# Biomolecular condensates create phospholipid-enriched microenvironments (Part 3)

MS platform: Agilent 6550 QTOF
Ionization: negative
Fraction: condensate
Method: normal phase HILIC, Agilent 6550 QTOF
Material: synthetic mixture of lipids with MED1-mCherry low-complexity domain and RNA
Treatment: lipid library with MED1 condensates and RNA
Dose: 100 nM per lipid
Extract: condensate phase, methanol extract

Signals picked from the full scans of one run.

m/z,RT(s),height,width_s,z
220.988,164,1.1e5,6,-
1037.593,164,1.0e5,5,1
1011.577,164,9.7e4,5,1
155.866,164,7.8e4,7,-
270.986,164,6.6e4,5,-
863.256,164,6.5e4,4,-
238.980,164,6.2e4,6,-
252.999,164,6.0e4,22,-
302.994,164,4.8e4,11,-
789.257,165,2.3e5,7,1
241.073,165,1.0e5,16,-
103.004,165,6.1e4,13,-
248.081,166,5.0e5,19,2
637.090,166,6.2e4,32,-
255.088,166,5.1e4,18,-
119.035,166,5.1e4,21,-
636.087,166,4.7e4,29,-
344.998,167,1.6e5,207,-
89.025,167,1.2e5,14,-
234.005,168,1.5e5,52,-
326.030,170,2.1e5,53,-
417.072,170,7.7e4,79,-
130.956,171,8.3e4,30,-
190.015,171,4.6e4,52,-
424.061,175,4.8e4,13,-
402.083,177,1.3e6,15,1
248.974,178,1.4e6,223,-
109.992,178,2.0e5,16,-
347.002,183,5.7e4,44,-
392.010,185,1.1e5,317,1
639.091,185,6.8e4,78,-
105.019,187,9.1e4,17,-
391.009,188,4.4e5,319,-
68.996,189,7.7e4,420,-
384.979,195,5.8e4,25,-
112.986,199,3.8e5,422,-
315.041,201,2.2e5,154,1
144.996,202,1.0e5,68,-
61.988,203,5.7e4,186,-
162.983,204,5.8e4,396,-
194.991,205,5.2e4,140,-
94.991,217,4.5e5,16,-
289.276,217,5.4e4,9,-
232.980,219,6.2e4,16,-
125.002,227,1.8e6,14,1
291.086,236,2.4e7,342,-
152.987,244,7.2e5,40,-
112.938,244,6.0e5,27,-
405.027,244,1.4e5,27,-
114.934,244,6.9e4,28,-
445.075,244,5.8e4,38,-
123.044,266,1.9e5,189,-
292.087,268,4.8e6,322,1
195.052,270,7.8e4,23,-
194.050,279,5.6e5,18,-
486.139,279,1.9e5,18,1
247.093,282,9.9e4,324,-
294.091,282,7.9e4,321,-
116.929,283,1.4e5,139,-
273.073,283,8.1e4,325,-
289.273,283,6.2e4,15,-
145.540,286,1.3e5,182,-
145.039,291,1.3e6,158,-
138.971,306,5.2e4,23,-
289.273,320,4.7e4,9,-
742.538,321,6.1e4,24,1
1006.597,322,5.1e4,27,1
714.507,323,9.5e4,21,1
716.522,327,7.1e4,22,1
980.582,328,6.5e4,23,1
688.491,329,1.1e5,19,1
152.987,333,8.6e5,19,1
445.076,335,9.0e4,21,-
405.027,343,1.1e5,63,-
112.938,348,3.1e5,73,-
138.984,364,7.8e4,60,-
138.971,366,9.1e4,20,-
144.995,368,6.4e4,222,-
241.108,378,6.0e4,203,-
605.156,402,3.7e5,139,-
289.282,408,4.8e4,7,-
621.129,408,4.8e4,139,-
606.158,410,8.6e4,139,-
289.275,419,5.1e4,12,-
335.048,430,1.5e6,18,1
315.042,430,4.1e5,72,1
161.021,431,3.3e5,19,-
147.030,446,4.7e4,10,-
919.227,452,6.8e4,51,-
171.067,453,4.2e5,13,1
127.076,453,4.9e4,12,-
351.050,455,2.6e5,127,1
291.153,456,1.7e6,34,-
369.060,456,2.1e5,128,1
551.066,456,5.2e4,12,-
554.007,456,5.1e4,10,-
333.038,458,5.9e4,141,-
187.063,460,6.4e4,16,-
522.034,465,1.0e5,11,-
149.010,467,2.0e6,13,1
252.986,467,8.7e4,12,-
386.033,467,5.1e4,10,-
192.088,472,2.4e5,10,-
193.087,472,4.8e4,167,-
187.097,473,5.0e4,12,-
216.985,474,5.1e4,11,-
118.998,478,1.5e5,15,-
170.082,478,7.7e4,52,-
117.020,479,1.3e5,10,-
373.009,483,9.3e4,30,-
313.065,484,2.4e5,76,-
174.041,486,7.3e5,15,1
171.067,487,5.7e5,24,1
127.076,487,6.1e4,24,-
160.026,489,9.6e5,14,-
116.035,489,6.2e4,15,-
133.015,493,2.9e6,13,1
236.988,493,1.4e5,12,1
115.004,493,1.2e5,13,-
194.906,497,1.3e5,59,-
319.115,498,3.1e5,12,1
88.988,498,3.0e5,12,-
272.089,498,2.8e5,12,-
288.950,498,9.8e4,9,-
176.057,498,8.6e4,10,-
370.868,498,4.9e4,19,-
147.030,499,7.5e4,7,-
190.036,500,5.6e5,7,-
389.051,502,3.6e6,18,1
467.027,503,1.0e5,19,1
449.017,503,6.8e4,19,1
323.021,503,5.6e4,22,2
288.003,505,1.1e5,10,1
216.909,506,7.7e4,17,-
196.924,507,1.1e5,15,-
236.884,507,4.6e4,13,-
194.928,508,1.3e6,14,-
117.020,508,1.0e5,44,-
254.901,508,6.1e4,9,-
792.575,509,6.4e4,13,1
370.054,510,5.1e4,17,1
234.158,510,4.6e4,154,-
96.960,511,4.8e6,51,-
174.938,511,3.9e6,52,-
1033.988,511,4.9e5,109,-
98.957,511,1.8e5,53,-
196.977,513,5.7e4,10,-
178.072,514,7.9e4,14,1
176.935,515,2.9e5,52,-
175.938,515,2.2e5,52,-
239.129,515,7.0e4,289,-
269.248,515,5.3e4,271,-
60.017,515,4.7e4,245,-
255.233,516,2.5e5,278,-
329.030,516,1.2e5,10,1
233.155,517,2.5e5,187,-
1034.991,517,1.1e5,289,-
283.264,518,2.6e5,276,-
292.946,518,1.8e5,90,1
227.202,518,7.5e4,269,-
351.220,518,4.9e4,110,-
241.217,518,4.6e4,142,1
224.137,519,4.8e4,162,-
420.002,524,1.4e5,12,1
360.036,525,5.8e6,11,1
438.012,525,1.9e5,12,1
361.994,526,1.9e5,13,1
187.072,527,5.8e4,16,-
441.249,527,5.0e4,9,2
262.069,528,8.1e6,13,1
218.078,528,2.7e5,15,1
340.045,528,1.0e5,15,1
322.034,528,8.1e4,14,-
680.450,529,3.3e5,11,1
718.396,529,9.6e4,12,1
132.031,534,5.2e5,15,1
241.144,534,1.1e5,173,-
284.268,534,5.0e4,272,-
203.067,535,1.1e5,13,-
59.014,538,2.2e6,249,-
155.002,538,3.2e5,187,-
223.134,538,3.1e5,164,-
379.252,539,5.9e4,108,1
254.911,539,5.6e4,43,-
352.997,540,3.9e5,13,1
356.993,540,1.6e5,12,-
270.925,540,1.2e5,31,1
356.002,540,6.8e4,21,-
131.035,540,6.2e4,60,-
277.181,540,5.6e4,118,1
99.009,540,5.1e4,185,-
229.047,541,6.6e4,9,-
145.045,543,5.2e4,5,-
252.915,544,4.3e5,57,-
253.914,544,4.9e4,32,-
347.003,548,2.0e6,11,1
172.999,548,3.0e5,12,2
173.996,548,1.3e5,12,2
350.998,548,1.2e5,12,-
695.013,548,8.4e4,9,1
639.092,548,5.9e4,9,1
368.988,549,1.1e5,13,-
370.983,549,4.7e4,13,-
335.048,551,6.2e5,25,1
194.906,551,1.6e5,42,-
351.049,551,4.7e4,22,-
315.042,552,5.4e5,26,1
172.958,552,2.4e5,113,-
340.001,552,2.3e5,21,1
542.950,552,9.1e4,16,1
343.995,553,4.4e5,24,1
233.925,554,1.3e5,92,-
185.082,554,7.5e4,108,-
373.009,554,7.4e4,32,-
336.898,554,6.4e4,10,1
291.084,555,5.0e6,29,1
232.925,555,8.1e5,89,-
319.115,555,6.4e5,21,1
292.892,555,3.5e5,46,-
310.902,555,2.8e5,47,-
243.087,555,1.6e5,8,1
234.922,555,1.2e5,93,-
116.928,555,1.2e5,56,-
174.041,555,9.7e4,39,-
370.868,555,8.9e4,10,1
323.187,555,8.7e4,92,-
293.891,555,6.9e4,47,-
311.901,555,5.8e4,47,-
294.890,555,5.7e4,47,-
312.900,555,4.6e4,47,-
309.171,556,5.3e5,50,1
293.176,556,1.8e5,50,1
246.940,556,1.6e5,79,-
330.094,556,1.4e5,11,1
170.082,556,1.0e5,28,-
157.062,556,1.0e5,11,-
483.135,556,6.6e4,9,1
405.158,556,5.9e4,33,1
115.921,558,1.2e5,179,-
130.945,558,9.5e4,175,-
100.934,559,5.4e4,182,-
351.998,560,1.1e5,12,-
327.081,561,1.3e5,26,-
289.115,561,8.6e4,12,-
403.067,563,9.8e5,17,1
383.076,563,2.6e5,27,1
365.064,564,5.9e4,26,-
405.025,565,3.8e5,26,1
305.102,566,2.5e7,29,1
273.073,566,2.9e5,28,-
191.020,566,1.8e5,10,-
611.205,567,4.7e5,14,1
633.187,567,1.5e5,12,1
589.160,571,6.7e4,10,-
261.074,574,8.3e6,13,1
359.040,574,2.3e5,14,1
360.999,575,5.9e4,16,-
321.038,575,5.7e4,12,-
339.049,576,7.9e4,14,-
389.050,579,1.4e5,12,-
145.039,580,1.1e5,12,-
292.892,581,1.3e5,14,-
310.902,581,9.2e4,14,-
313.065,581,5.5e4,11,-
291.085,582,8.3e6,12,1
369.061,583,5.1e4,12,-
391.009,583,5.0e4,10,-
604.179,585,7.6e4,13,-
203.067,585,5.8e4,23,-
388.067,587,3.0e5,13,-
368.076,587,1.2e5,13,-
312.081,587,6.9e4,15,-
290.101,588,2.0e7,13,-
581.206,588,3.6e5,9,1
603.187,588,1.8e5,10,-
390.025,588,1.4e5,12,-
350.065,588,4.7e4,13,-
246.109,590,6.9e4,11,-
215.068,592,1.6e6,12,1
314.994,592,6.3e4,12,-
634.126,593,5.2e4,7,-
343.021,595,1.2e5,10,-
344.002,597,1.4e5,19,1
307.080,598,3.0e6,10,1
233.078,598,1.4e5,10,-
157.098,598,1.0e5,10,-
201.088,598,7.8e4,10,-
385.056,598,7.4e4,10,-
405.070,599,1.8e5,11,1
176.943,599,1.4e5,11,-
98.965,599,5.3e4,11,-
447.030,599,4.6e4,16,-
319.115,602,1.4e5,17,1
310.902,602,9.5e4,15,-
327.081,602,5.3e4,14,-
169.017,602,4.7e4,171,-
292.892,603,1.4e5,14,-
194.906,605,8.2e4,19,-
323.028,606,6.8e4,8,-
615.118,608,4.7e4,7,-
313.065,609,9.2e4,13,-
351.050,610,2.2e5,14,1
369.060,610,1.9e5,13,1
333.039,610,5.6e4,15,-
389.051,611,3.2e5,12,1
391.009,611,2.1e5,13,1
238.892,612,1.5e5,25,-
145.540,612,4.7e4,26,-
605.147,618,6.3e5,10,1
313.055,618,4.0e5,9,1
919.208,618,6.8e4,7,1
156.023,618,4.8e4,7,-
115.921,625,5.2e4,7,-
329.031,632,3.7e5,11,1
913.213,634,6.4e5,10,1
621.121,634,4.8e5,12,1
951.159,634,1.6e5,7,1
919.219,634,8.2e4,5,-
589.182,635,2.7e5,8,1
164.012,635,1.9e5,14,-
297.092,635,1.3e5,8,-
972.260,638,1.4e5,8,1
680.169,638,6.7e4,5,-
292.088,643,8.8e6,47,1
313.065,643,6.9e4,8,-
605.156,644,4.0e5,8,1
247.094,644,1.9e5,46,-
145.540,647,7.7e4,16,-
291.087,648,2.5e7,426,-
123.044,648,1.2e5,14,-
145.039,649,6.0e5,16,-
289.561,650,5.4e4,8,-
329.031,657,2.3e5,7,-
233.078,658,5.3e5,7,1
215.068,658,4.5e5,7,1
122.970,660,2.3e6,22,-
123.969,660,1.1e5,22,-
313.065,660,5.5e4,146,-
124.966,661,8.3e4,21,-
320.881,661,7.9e4,13,-
262.910,661,5.1e4,14,-
240.907,662,9.7e4,21,-
176.949,663,6.5e4,65,-
180.941,664,2.1e5,24,-
98.972,664,1.4e5,39,-
100.968,664,6.9e4,28,-
286.911,665,7.1e4,25,-
284.915,671,1.6e5,28,-
178.945,671,7.3e4,39,-
283.264,673,6.0e4,283,-
238.912,673,5.7e4,28,-
255.233,674,5.7e4,309,-
342.886,674,5.4e4,29,-
282.919,674,5.2e4,28,-
415.063,683,6.2e4,60,-
144.976,687,5.8e4,48,-
605.156,693,2.1e5,139,-
204.942,693,7.4e4,51,-
248.973,697,2.2e5,400,-
606.158,697,5.3e4,136,-
216.962,698,5.7e4,83,-
202.946,700,2.8e5,82,-
389.051,700,8.0e4,62,-
201.949,705,5.5e4,87,-
289.276,711,4.7e4,16,-
175.073,723,3.1e5,11,-
157.062,723,1.0e5,10,-
289.285,724,4.8e4,10,-
369.061,770,1.7e5,299,1
289.279,780,5.2e4,16,-
351.050,787,2.1e5,300,-
333.039,794,4.8e4,301,-
391.009,815,1.5e5,319,-
289.277,844,5.5e4,12,-
389.050,870,9.4e4,255,-
473.034,879,7.7e4,266,-
340.001,896,4.6e4,295,-
289.276,897,5.6e4,10,-
289.280,906,5.5e4,9,-
289.280,927,5.7e4,15,-
491.045,938,5.2e4,238,-
288.950,963,4.7e4,270,-
194.906,979,1.5e5,181,-
289.277,987,5.4e4,11,-
380.906,991,6.2e4,148,-
336.899,996,8.0e4,181,-
350.914,996,6.8e4,164,-
258.921,1006,5.5e4,173,-
262.069,1016,6.7e4,333,-
305.100,1021,7.5e6,118,1
290.100,1023,2.1e5,38,-
315.042,1029,3.3e5,271,-
319.115,1032,2.0e5,30,1
343.996,1033,5.4e6,17,1
342.000,1033,3.0e5,18,1
171.067,1037,2.4e5,33,1
116.929,1039,5.3e4,30,-
117.019,1041,2.2e5,20,1
483.136,1041,1.1e5,18,1
208.935,1041,6.5e4,16,-
